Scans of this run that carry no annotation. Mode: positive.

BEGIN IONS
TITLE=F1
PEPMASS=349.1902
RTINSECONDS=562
157.094 100
222.974 67
278.038 73
279.151 57
283.009 80
305.280 70
331.184 63
END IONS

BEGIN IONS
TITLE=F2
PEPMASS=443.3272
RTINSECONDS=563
81.071 44
107.961 100
137.135 59
151.063 49
179.103 56
181.083 39
190.909 76
277.014 44
277.142 66
441.022 49
441.306 54
441.349 54
END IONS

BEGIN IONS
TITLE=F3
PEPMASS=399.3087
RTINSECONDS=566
115.964 15
132.972 6
134.110 5
164.085 7
179.108 4
209.073 6
221.930 5
225.064 5
228.908 7
237.154 5
261.143 7
348.004 8
348.895 5
348.985 7
355.966 6
377.000 4
397.293 4
399.310 100
END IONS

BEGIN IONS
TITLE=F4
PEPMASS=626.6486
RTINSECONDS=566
190.900 6
228.988 4
245.941 10
248.928 4
269.941 4
290.931 6
292.930 4
352.942 4
394.973 4
414.982 4
478.996 7
521.002 4
540.014 4
541.006 11
622.038 4
623.032 100
624.032 40
625.037 5
END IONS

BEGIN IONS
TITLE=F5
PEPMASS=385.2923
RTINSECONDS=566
90.983 5
139.071 7
156.960 8
157.099 4
176.994 7
241.909 4
251.041 5
285.131 6
383.111 5
383.199 5
383.272 13
383.332 9
385.292 100
END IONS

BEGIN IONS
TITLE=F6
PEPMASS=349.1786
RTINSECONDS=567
142.098 4
207.096 3
249.118 3
280.919 3
304.110 5
304.267 4
306.828 2
313.218 4
320.148 3
333.206 3
347.186 6
347.223 4
349.184 100
END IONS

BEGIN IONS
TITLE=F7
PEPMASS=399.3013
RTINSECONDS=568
115.963 28
184.893 19
197.081 20
201.858 19
229.105 18
268.972 20
287.119 19
295.150 22
315.227 23
317.963 22
327.042 23
352.391 18
361.276 17
369.229 32
387.013 41
397.204 24
397.291 100
END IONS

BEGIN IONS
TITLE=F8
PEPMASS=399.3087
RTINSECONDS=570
117.960 7
123.078 6
133.973 5
169.045 7
219.099 6
261.091 5
265.938 5
275.117 6
285.818 6
287.935 5
297.169 5
306.977 7
378.008 7
379.007 6
388.003 7
397.177 13
397.290 17
399.310 100
END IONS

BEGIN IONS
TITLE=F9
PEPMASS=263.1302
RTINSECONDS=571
191.152 6
220.866 8
227.011 6
230.870 7
235.881 12
251.922 6
257.901 6
261.129 100
263.132 54
END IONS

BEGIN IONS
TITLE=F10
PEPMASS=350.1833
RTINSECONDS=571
197.083 39
202.047 31
217.125 32
279.903 39
331.141 32
332.189 26
335.295 28
350.181 100
END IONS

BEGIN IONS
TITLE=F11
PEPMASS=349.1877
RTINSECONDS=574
153.078 52
202.035 52
269.174 39
279.156 61
280.990 36
282.969 43
291.299 52
324.927 45
347.171 100
END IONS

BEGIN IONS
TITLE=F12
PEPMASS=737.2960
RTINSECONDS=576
80.947 9
137.134 7
267.110 6
291.195 6
307.979 6
377.025 6
489.149 6
567.061 8
569.382 100
569.880 7
570.383 16
570.438 7
571.378 6
584.420 10
617.508 10
695.254 11
704.559 7
734.511 6
END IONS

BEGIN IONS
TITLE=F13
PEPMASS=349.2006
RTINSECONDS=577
113.061 100
151.945 68
168.105 40
230.864 40
240.964 38
288.152 47
331.208 38
347.179 83
END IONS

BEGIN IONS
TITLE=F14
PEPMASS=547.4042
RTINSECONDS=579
97.071 7
113.147 13
154.121 7
165.016 15
165.090 8
175.107 9
192.976 7
193.013 23
194.021 7
211.100 8
268.941 13
288.877 9
305.105 16
305.138 100
306.146 21
323.135 17
381.255 8
545.399 11
END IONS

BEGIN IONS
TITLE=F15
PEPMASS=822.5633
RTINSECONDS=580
157.082 10
234.174 10
235.121 10
251.133 11
259.169 9
268.815 10
344.228 9
345.237 9
371.238 12
383.263 9
454.289 11
514.004 9
652.968 10
699.981 11
700.464 11
738.054 11
813.906 10
822.565 100
END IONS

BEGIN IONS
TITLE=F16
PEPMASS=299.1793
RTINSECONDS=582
90.980 5
131.086 4
167.142 7
176.026 6
233.904 7
239.154 5
252.870 9
252.929 5
253.177 5
253.864 6
263.162 5
283.176 4
297.171 12
299.182 100
END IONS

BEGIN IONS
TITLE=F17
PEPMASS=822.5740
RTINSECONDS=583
173.115 12
186.119 18
207.017 11
266.140 9
339.014 12
351.211 10
357.780 10
435.279 10
438.289 9
447.296 11
527.031 15
563.717 10
583.389 9
679.437 9
699.975 12
809.073 10
820.586 11
822.568 100
END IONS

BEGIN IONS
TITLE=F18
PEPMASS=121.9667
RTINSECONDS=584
121.062 13
121.080 12
121.965 100
122.070 36
END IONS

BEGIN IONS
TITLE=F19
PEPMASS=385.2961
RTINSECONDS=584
109.098 5
211.876 8
216.034 6
225.186 7
229.961 5
234.068 9
322.034 5
326.743 5
326.994 5
328.188 6
329.156 6
331.256 9
337.855 5
338.338 5
361.942 7
382.213 5
383.278 21
385.291 100
END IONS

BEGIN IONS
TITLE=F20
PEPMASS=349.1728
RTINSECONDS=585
129.986 65
197.033 51
319.118 43
321.135 57
333.202 51
347.167 89
347.218 100
END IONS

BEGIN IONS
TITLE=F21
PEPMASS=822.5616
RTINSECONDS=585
77.050 17
296.189 19
349.163 16
394.753 20
438.306 21
445.048 20
454.968 18
478.933 19
487.005 18
559.866 20
604.068 19
609.750 19
619.413 16
706.835 21
709.504 18
711.094 17
745.077 16
822.565 100
END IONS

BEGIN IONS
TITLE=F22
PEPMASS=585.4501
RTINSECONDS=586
80.948 10
109.091 4
153.020 5
190.900 7
225.074 4
258.892 4
299.259 5
352.823 4
415.024 7
419.040 5
434.880 4
452.239 4
521.156 4
529.368 6
530.388 4
543.034 7
582.271 6
585.446 100
END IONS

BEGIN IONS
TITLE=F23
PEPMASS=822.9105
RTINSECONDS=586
117.095 61
159.138 53
166.117 63
206.135 53
409.262 61
452.793 51
473.974 55
485.210 51
661.797 84
679.448 53
700.005 53
724.267 49
758.016 55
780.889 57
807.384 47
811.290 65
819.570 65
820.904 100
END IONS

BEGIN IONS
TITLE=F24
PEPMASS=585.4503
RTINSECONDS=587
80.948 6
175.073 4
181.090 4
195.110 4
224.881 4
248.867 4
251.009 4
274.932 4
335.177 4
349.171 4
388.127 4
416.773 7
418.296 7
563.566 4
568.330 4
574.160 5
583.387 11
585.447 100
END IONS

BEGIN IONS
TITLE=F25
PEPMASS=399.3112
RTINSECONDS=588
81.030 5
149.982 5
177.979 6
184.887 7
190.895 7
231.044 5
252.034 5
331.956 5
339.192 6
357.999 7
358.232 6
373.961 5
378.000 13
379.004 6
387.007 5
397.168 7
397.342 5
399.308 100
END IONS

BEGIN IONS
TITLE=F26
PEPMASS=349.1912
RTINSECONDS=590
83.080 59
112.038 54
133.087 77
151.989 59
207.147 67
273.137 62
284.102 67
284.931 69
290.149 44
291.124 41
311.173 72
347.158 100
END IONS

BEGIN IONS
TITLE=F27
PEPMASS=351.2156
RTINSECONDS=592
135.002 5
151.098 4
183.068 3
211.092 5
219.989 4
224.134 4
296.154 4
333.162 5
333.207 4
333.289 6
349.111 4
349.185 100
351.215 64
END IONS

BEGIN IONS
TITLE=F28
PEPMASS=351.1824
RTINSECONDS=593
117.958 5
153.071 4
178.983 4
181.962 4
183.064 5
226.954 4
281.056 5
282.138 7
312.117 6
316.188 4
317.284 5
333.248 4
349.136 10
349.184 100
END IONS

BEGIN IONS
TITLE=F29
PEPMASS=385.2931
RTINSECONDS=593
80.948 6
123.038 12
133.085 6
148.979 7
152.090 7
160.980 5
167.018 10
187.986 5
197.059 6
215.091 9
281.141 5
338.292 8
339.089 6
353.263 6
360.071 7
364.940 11
383.289 14
385.294 100
END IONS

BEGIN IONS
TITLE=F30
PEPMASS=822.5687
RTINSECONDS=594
137.057 14
258.110 18
303.704 17
364.258 17
409.278 19
467.799 16
505.354 18
641.443 23
669.450 16
670.974 16
684.436 18
778.746 22
795.533 20
802.892 19
811.040 16
819.196 15
819.607 18
822.567 100
END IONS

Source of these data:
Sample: blank or medium control
